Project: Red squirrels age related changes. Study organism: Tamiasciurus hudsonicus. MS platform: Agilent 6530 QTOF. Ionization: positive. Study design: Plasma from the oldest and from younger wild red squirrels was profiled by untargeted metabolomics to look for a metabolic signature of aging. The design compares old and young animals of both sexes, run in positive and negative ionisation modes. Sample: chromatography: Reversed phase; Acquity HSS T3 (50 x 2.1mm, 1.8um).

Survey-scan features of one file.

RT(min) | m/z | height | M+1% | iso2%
5.26 | 125.986 | 2.9e4 | - | -
5.35 | 244.665 | 1.5e5 | 26 | -
5.35 | 265.120 | 7.1e4 | 15 | 3
5.35 | 287.102 | 4.0e4 | 17 | 3
5.36 | 263.119 | 4.0e4 | 16 | -
5.47 | 121.051 | 1.3e6 | 7 | -
5.47 | 139.062 | 1.2e6 | 8 | 1
5.67 | 414.743 | 4.9e4 | 43 | -
5.72 | 197.132 | 2.7e4 | 11 | -
5.81 | 448.735 | 3.5e4 | 48 | -
6.01 | 195.090 | 4.0e5 | 10 | 1
6.12 | 500.267 | 3.1e4 | 79 | -
6.12 | 375.453 | 2.8e4 | 36 | -
6.17 | 378.209 | 3.1e4 | 45 | -
6.36 | 415.197 | 2.8e4 | 51 | -
6.49 | 421.257 | 5.0e4 | 25 | -
6.50 | 510.306 | 2.9e5 | 27 | 5
6.50 | 255.657 | 6.1e4 | 30 | -
6.50 | 90.056 | 4.6e4 | 4 | -
6.54 | 299.173 | 4.7e4 | 32 | -
6.63 | 254.060 | 8.2e4 | 13 | 6
6.64 | 276.043 | 5.4e4 | 14 | 7
6.67 | 334.692 | 3.6e5 | 37 | -
6.70 | 379.204 | 3.9e4 | 45 | -
6.73 | 371.681 | 1.0e5 | 41 | -
6.78 | 245.187 | 1.2e5 | 13 | 2
6.80 | 197.116 | 8.4e4 | 11 | 1
6.93 | 290.140 | 1.3e5 | 18 | 2
7.13 | 352.866 | 7.3e4 | 58 | -
7.47 | 501.251 | 6.2e4 | 73 | -
7.67 | 359.527 | 3.4e4 | 65 | -
8.07 | 393.211 | 2.8e4 | 18 | 4
8.10 | 279.171 | 4.8e4 | 17 | 3
8.11 | 506.281 | 2.9e4 | 31 | -
8.11 | 506.030 | 2.8e4 | 67 | -
8.25 | 354.195 | 1.6e5 | 63 | -
8.25 | 530.788 | 9.2e4 | 59 | -
8.25 | 348.191 | 3.4e4 | 64 | -
8.44 | 549.788 | 8.3e4 | 58 | -
8.59 | 176.071 | 6.1e4 | 15 | 2
8.67 | 329.140 | 6.0e5 | 20 | 3
8.67 | 715.275 | 3.8e5 | 43 | 11
8.67 | 283.134 | 3.0e5 | 19 | -
8.67 | 311.129 | 2.6e5 | 21 | 3
8.67 | 369.132 | 2.0e5 | 20 | 4
8.67 | 285.149 | 1.6e5 | 19 | 2
8.67 | 267.139 | 9.3e4 | 21 | 3
8.67 | 364.177 | 8.8e4 | 22 | -
8.67 | 343.155 | 4.5e4 | 23 | 4
8.67 | 712.263 | 4.0e4 | 88 | -
8.67 | 239.144 | 3.6e4 | 19 | 3
8.68 | 421.893 | 3.5e4 | 73 | -
8.68 | 492.280 | 2.7e4 | 55 | -
8.73 | 318.053 | 6.8e4 | 15 | 6
8.75 | 296.071 | 3.9e4 | 17 | 6
8.85 | 527.780 | 2.5e4 | 4 | -
8.93 | 531.758 | 3.3e4 | 54 | -
9.08 | 331.155 | 6.3e4 | 21 | 4
9.08 | 303.160 | 4.4e4 | 22 | 4
9.08 | 371.148 | 3.1e4 | 23 | 4
9.32 | 520.229 | 3.4e4 | 76 | -
9.33 | 768.849 | 1.4e5 | 78 | -
9.33 | 779.840 | 2.7e4 | 79 | -
9.42 | 475.272 | 7.8e4 | 84 | -
9.63 | 733.331 | 3.5e4 | 75 | -
9.72 | 286.202 | 7.1e4 | 17 | 3
10.14 | 404.557 | 6.5e5 | 70 | -
10.14 | 606.330 | 3.8e5 | 70 | -
10.14 | 617.321 | 2.5e4 | 65 | -
10.15 | 398.553 | 3.3e4 | 77 | -
10.23 | 185.116 | 9.6e4 | 9 | 1
10.23 | 163.133 | 3.0e4 | 10 | -
10.28 | 375.890 | 3.6e4 | 69 | -
10.32 | 452.738 | 3.8e4 | 54 | -
10.38 | 471.738 | 5.1e4 | 53 | -
10.61 | 190.087 | 3.0e4 | 15 | -
10.81 | 233.079 | 4.1e4 | 13 | -
10.95 | 453.707 | 2.8e4 | 47 | -
11.14 | 223.095 | 2.7e4 | - | -
11.21 | 481.267 | 4.7e4 | 86 | -
11.28 | 613.805 | 5.5e4 | 40 | -
11.28 | 613.555 | 4.2e4 | 102 | -
11.31 | 217.048 | 2.7e5 | 11 | 1
11.32 | 163.039 | 1.2e5 | 10 | 1
11.32 | 195.067 | 3.4e4 | - | -
11.34 | 456.258 | 1.9e5 | 76 | -
11.34 | 683.881 | 3.5e4 | 72 | -
11.39 | 531.771 | 3.9e4 | 44 | -
11.39 | 531.521 | 3.5e4 | 82 | -
11.87 | 288.218 | 5.4e4 | 17 | -
11.96 | 528.281 | 6.3e5 | 58 | -
11.96 | 539.271 | 4.1e4 | 60 | -
11.96 | 365.171 | 3.3e4 | 61 | -
12.00 | 211.097 | 4.2e4 | 13 | 3
12.09 | 643.321 | 5.0e4 | 98 | -
12.17 | 333.145 | 2.9e4 | 19 | 4
12.29 | 231.064 | 2.7e5 | 11 | 1
12.29 | 149.024 | 1.2e5 | 9 | -
12.29 | 209.082 | 8.1e4 | 12 | 2
12.29 | 167.034 | 3.2e4 | 8 | -
